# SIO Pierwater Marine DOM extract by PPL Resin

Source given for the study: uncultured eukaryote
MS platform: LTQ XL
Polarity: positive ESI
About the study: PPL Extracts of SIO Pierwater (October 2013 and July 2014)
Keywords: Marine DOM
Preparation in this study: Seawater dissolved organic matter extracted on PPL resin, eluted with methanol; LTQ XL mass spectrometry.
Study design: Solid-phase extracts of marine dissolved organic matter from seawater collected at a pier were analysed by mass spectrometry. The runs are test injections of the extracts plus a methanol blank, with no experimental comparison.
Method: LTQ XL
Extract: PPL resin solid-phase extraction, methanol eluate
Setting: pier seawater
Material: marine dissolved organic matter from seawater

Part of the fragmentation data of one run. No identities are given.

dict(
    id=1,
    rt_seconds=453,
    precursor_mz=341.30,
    peak_list=[(267.208, 22), (281.220, 55), (297.260, 15), (309.240, 83), (310.298, 15), (313.282, 47), (314.304, 17), (323.160, 100), (325.184, 20), (326.148, 16)]
)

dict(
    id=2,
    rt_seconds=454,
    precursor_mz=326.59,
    peak_list=[(253.200, 15), (266.324, 37), (267.196, 24), (284.265, 15), (294.219, 94), (295.170, 30), (298.073, 23), (299.337, 36), (308.325, 100), (309.234, 23)]
)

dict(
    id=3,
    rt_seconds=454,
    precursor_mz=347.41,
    peak_list=[(255.268, 12), (273.216, 22), (287.212, 54), (301.325, 14), (303.146, 17), (315.114, 100), (316.349, 25), (319.109, 24), (329.327, 80), (330.229, 16)]
)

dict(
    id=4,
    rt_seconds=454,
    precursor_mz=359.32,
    peak_list=[(285.203, 38), (299.255, 43), (300.280, 17), (309.169, 24), (315.305, 30), (317.329, 35), (327.305, 80), (331.170, 48), (341.234, 100), (342.253, 20)]
)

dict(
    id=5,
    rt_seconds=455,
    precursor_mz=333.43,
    peak_list=[(245.299, 22), (259.228, 22), (273.077, 38), (287.178, 20), (289.249, 39), (301.177, 100), (302.173, 28), (305.117, 58), (315.228, 79), (316.304, 28)]
)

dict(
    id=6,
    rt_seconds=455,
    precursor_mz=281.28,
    peak_list=[(207.144, 15), (221.230, 26), (237.267, 17), (249.206, 100), (250.177, 11), (253.166, 17), (263.152, 64), (264.182, 17), (265.086, 12), (266.104, 11)]
)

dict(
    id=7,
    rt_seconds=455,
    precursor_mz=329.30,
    peak_list=[(269.225, 85), (270.281, 18), (283.185, 18), (287.320, 22), (297.217, 100), (298.334, 18), (301.253, 62), (311.215, 95), (312.169, 26), (314.061, 18)]
)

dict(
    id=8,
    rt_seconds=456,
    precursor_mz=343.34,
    peak_list=[(269.195, 27), (279.103, 15), (281.249, 17), (283.260, 53), (299.096, 32), (301.305, 21), (311.214, 100), (315.256, 45), (325.270, 59), (326.207, 19)]
)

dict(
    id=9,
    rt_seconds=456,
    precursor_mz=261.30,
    peak_list=[(187.213, 12), (201.085, 36), (215.131, 13), (217.190, 12), (219.117, 10), (229.081, 100), (230.206, 11), (233.048, 39), (243.140, 70), (244.162, 20)]
)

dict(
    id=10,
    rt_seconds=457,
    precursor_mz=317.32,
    peak_list=[(243.230, 28), (257.121, 50), (271.183, 23), (273.200, 21), (285.208, 100), (286.192, 19), (289.189, 45), (299.273, 61), (300.326, 19), (302.056, 13)]
)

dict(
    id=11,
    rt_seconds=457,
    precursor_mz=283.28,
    peak_list=[(195.152, 11), (209.046, 19), (223.138, 37), (237.146, 13), (247.295, 10), (251.114, 100), (252.214, 13), (255.261, 18), (265.156, 73), (266.189, 24)]
)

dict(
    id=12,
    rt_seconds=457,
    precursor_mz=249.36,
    peak_list=[(175.210, 12), (189.163, 42), (203.166, 11), (205.146, 21), (207.149, 12), (217.108, 83), (221.220, 34), (231.154, 100), (232.201, 19), (234.196, 10)]
)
